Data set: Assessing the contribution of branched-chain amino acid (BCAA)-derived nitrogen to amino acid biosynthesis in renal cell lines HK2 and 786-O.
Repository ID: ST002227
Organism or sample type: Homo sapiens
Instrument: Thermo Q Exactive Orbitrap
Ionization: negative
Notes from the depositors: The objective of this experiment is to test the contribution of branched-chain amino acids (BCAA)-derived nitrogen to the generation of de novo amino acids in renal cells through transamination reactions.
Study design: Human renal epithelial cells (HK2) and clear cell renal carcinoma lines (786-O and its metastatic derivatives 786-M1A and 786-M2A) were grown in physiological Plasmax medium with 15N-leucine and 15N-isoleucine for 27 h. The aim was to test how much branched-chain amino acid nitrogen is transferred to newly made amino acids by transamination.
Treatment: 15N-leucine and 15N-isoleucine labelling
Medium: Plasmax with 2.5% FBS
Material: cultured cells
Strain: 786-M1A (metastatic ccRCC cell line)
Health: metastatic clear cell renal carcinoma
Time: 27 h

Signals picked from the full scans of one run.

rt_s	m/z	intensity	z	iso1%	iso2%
10	125.900	1.8e5	-	-	-
10	76.970	1.6e5	-	-	-
13	121.029	6.0e5	-	-	-
14	157.123	9.2e5	-	-	-
14	144.975	3.7e5	-	-	-
15	125.900	1.5e5	-	-	-
17	138.019	5.8e5	-	-	-
18	107.934	3.1e5	-	-	-
18	94.993	5.7e4	-	-	-
19	157.123	9.5e5	-	-	-
20	125.900	1.7e5	-	-	-
22	144.975	3.4e5	-	-	-
22	141.923	1.3e5	-	-	-
23	146.965	8.2e5	-	-	-
23	138.019	5.6e5	-	-	-
23	90.971	3.4e5	-	-	-
23	85.029	2.1e5	-	-	-
26	121.029	6.3e5	-	-	-
27	76.970	1.5e5	-	-	-
32	125.900	1.9e5	-	-	-
33	171.138	4.6e5	-	-	-
35	94.993	5.6e4	-	-	-
36	157.123	9.7e5	-	-	-
36	121.029	6.4e5	-	-	-
36	219.141	5.3e4	-	-	-
37	107.934	3.4e5	-	-	-
39	198.864	8.1e4	-	-	-
40	144.975	3.4e5	-	-	-
42	146.965	7.7e5	-	-	-
42	125.900	1.8e5	-	-	-
45	138.019	5.6e5	-	-	-
45	129.092	4.9e5	-	-	-
45	80.917	1.2e5	-	-	-
46	90.971	3.3e5	-	-	-
48	105.936	7.7e5	-	-	-
48	121.029	6.6e5	-	-	-
48	194.868	3.8e5	-	-	-
48	205.832	2.3e5	-	-	-
48	212.834	2.2e5	-	-	-
48	76.970	1.6e5	-	-	-
48	207.829	8.8e4	-	-	-
49	103.999	4.5e5	-	-	-
49	107.934	3.7e5	-	-	-
49	214.832	2.3e5	1	12	-
49	203.834	2.1e5	-	-	-
53	146.965	7.8e5	-	-	-
57	216.830	9.8e4	-	-	-
58	254.881	1.2e5	-	-	-
59	157.123	9.5e5	-	-	-
60	80.917	1.4e5	-	-	-
60	222.764	8.9e4	-	-	-
62	258.781	6.1e4	-	-	-
64	144.975	3.5e5	-	-	-
64	76.970	1.6e5	-	-	-
66	85.029	2.5e5	-	-	-
70	103.999	4.4e5	-	-	-
71	105.936	7.5e5	-	-	-
71	234.921	6.2e4	-	-	-
72	157.123	9.6e5	-	-	-
72	138.019	5.7e5	-	-	-
75	141.923	1.1e5	-	-	-
75	249.781	9.0e4	-	-	-
76	129.092	5.1e5	-	-	-
76	158.851	5.3e4	-	-	-
77	116.928	7.3e5	-	-	-
77	123.902	7.1e5	-	-	-
77	80.917	1.4e5	-	-	-
79	273.126	1.3e5	-	-	-
81	647.246	2.7e5	-	-	-
81	465.303	1.6e5	-	-	-
83	397.225	2.5e5	1	21	-
83	489.276	2.3e5	1	49	-
83	337.205	2.2e5	-	-	-
83	745.501	1.8e5	-	-	-
83	381.231	1.3e5	-	-	-
83	661.438	1.2e5	1	47	-
83	534.261	9.6e4	-	-	-
83	732.482	7.5e4	-	-	-
83	425.257	7.3e4	-	-	-
83	485.277	5.9e4	-	-	-
83	118.323	5.3e4	-	-	-
83	462.204	5.1e4	-	-	-
83	507.367	5.0e4	-	-	-
84	309.173	5.9e5	1	13	-
84	747.516	5.5e5	-	-	-
84	339.199	5.2e5	1	18	-
84	421.226	5.1e5	1	23	-
84	353.199	3.7e5	1	18	-
84	433.139	2.1e5	1	26	-
84	433.215	1.2e5	-	-	-
84	441.252	9.7e4	-	-	-
84	511.354	7.6e4	-	-	-
84	614.308	7.2e4	-	-	-
84	628.323	6.6e4	-	-	-
84	457.246	5.9e4	-	-	-
84	478.199	5.8e4	-	-	-
84	434.236	5.6e4	-	-	-
84	458.255	5.5e4	-	-	-
84	644.318	5.4e4	-	-	-
85	748.527	8.1e5	1	47	-
